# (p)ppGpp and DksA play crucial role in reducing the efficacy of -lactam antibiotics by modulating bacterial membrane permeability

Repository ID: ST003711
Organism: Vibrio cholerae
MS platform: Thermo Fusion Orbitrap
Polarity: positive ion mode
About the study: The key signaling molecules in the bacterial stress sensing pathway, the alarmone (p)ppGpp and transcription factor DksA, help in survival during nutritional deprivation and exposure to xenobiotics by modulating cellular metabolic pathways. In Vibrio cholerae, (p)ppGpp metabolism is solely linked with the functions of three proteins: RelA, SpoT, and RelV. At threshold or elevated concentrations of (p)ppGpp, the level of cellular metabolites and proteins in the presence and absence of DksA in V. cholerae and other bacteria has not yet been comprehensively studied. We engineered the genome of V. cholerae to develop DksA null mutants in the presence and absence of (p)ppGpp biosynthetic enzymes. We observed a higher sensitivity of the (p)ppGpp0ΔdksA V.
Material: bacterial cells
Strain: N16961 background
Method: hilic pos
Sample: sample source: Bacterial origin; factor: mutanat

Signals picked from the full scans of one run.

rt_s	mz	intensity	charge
444	185.1149	1.7e4	-
446	966.0251	5.6e4	-
446	269.0521	5.5e4	-
446	467.1022	4.6e4	-
446	877.0142	4.4e4	-
446	978.5068	3.8e4	-
446	625.9899	3.5e4	-
446	187.0272	3.1e4	-
446	269.0489	3.0e4	-
446	656.9662	2.6e4	-
447	780.9837	5.7e4	-
447	458.9703	5.1e4	-
447	535.4769	4.6e4	-
447	555.0000	4.1e4	-
447	574.9631	3.1e4	-
447	658.4817	3.0e4	-
449	382.9494	5.5e4	-
449	517.9348	4.8e4	-
449	532.9614	4.1e4	-
449	270.9776	3.4e4	-
449	246.9331	2.3e4	-
449	333.9555	2.1e4	-
451	400.9033	5.3e4	-
451	348.9261	4.9e4	-
453	215.1254	4.3e4	-
453	146.9256	3.2e4	-
453	142.9481	2.8e4	-
453	153.0635	2.6e4	-
453	438.8590	2.5e4	-
453	294.8736	2.3e4	-
453	226.9305	2.1e4	-
453	186.9121	2.1e4	-
453	262.9815	1.9e4	-
453	258.9358	1.8e4	-
453	273.1672	1.7e4	-
453	416.8772	1.6e4	-
453	376.8590	1.2e4	-
454	334.8742	4.1e4	-
454	308.8504	4.0e4	-
454	242.8786	3.6e4	-
454	284.8892	1.7e4	-
454	244.8757	1.5e4	-
454	310.8475	1.5e4	-
454	348.8430	1.4e4	-
454	414.8147	1.3e4	-
454	324.8817	9.7e3	-
454	122.9644	8.6e3	-
454	370.8508	7.6e3	-
454	286.8684	7.1e3	-
454	434.8305	6.9e3	-
454	576.7719	6.4e3	-
454	80.9539	5.8e3	-
454	286.8864	5.1e3	-
456	266.8657	3.8e4	-
456	306.8582	1.9e4	-
456	300.8372	1.7e4	-
456	202.8860	1.6e4	-
456	350.8481	1.3e4	-
456	326.8217	1.3e4	-
456	372.8300	1.2e4	-
456	366.8090	1.1e4	-
456	430.7887	1.0e4	-
456	364.8168	9.0e3	-
456	368.8062	8.7e3	-
456	516.8334	8.6e3	-
456	554.7897	8.0e3	-
456	302.8343	7.8e3	-
456	290.2690	7.7e3	-
456	328.8661	6.1e3	-
456	412.8486	5.9e3	-
456	406.8275	5.4e3	-
456	512.7919	5.2e3	-
456	456.8125	5.2e3	-
456	284.8763	5.0e3	-
456	422.7755	4.2e3	-
456	444.7834	4.1e3	-
458	138.9384	1.1e4	-
458	320.8005	8.2e3	-
458	262.8418	7.3e3	-
458	446.7626	6.6e3	-
458	194.8729	6.5e3	-
458	348.0705	6.4e3	-
458	528.7657	6.3e3	-
458	574.8053	5.9e3	-
458	592.7452	5.1e3	-
458	480.7600	4.4e3	-
458	550.7478	4.1e3	-
460	258.8525	2.7e4	-
460	260.8447	1.2e4	-
460	382.7829	1.1e4	-
460	384.7802	8.3e3	-
460	154.1339	8.3e3	-
460	203.0855	8.0e3	-
460	340.8557	7.8e3	-
460	470.8072	7.2e3	-
460	268.8639	7.0e3	-
460	322.8322	6.9e3	-
460	360.9780	6.8e3	-
460	486.7811	6.1e3	-
460	202.8920	6.1e3	-
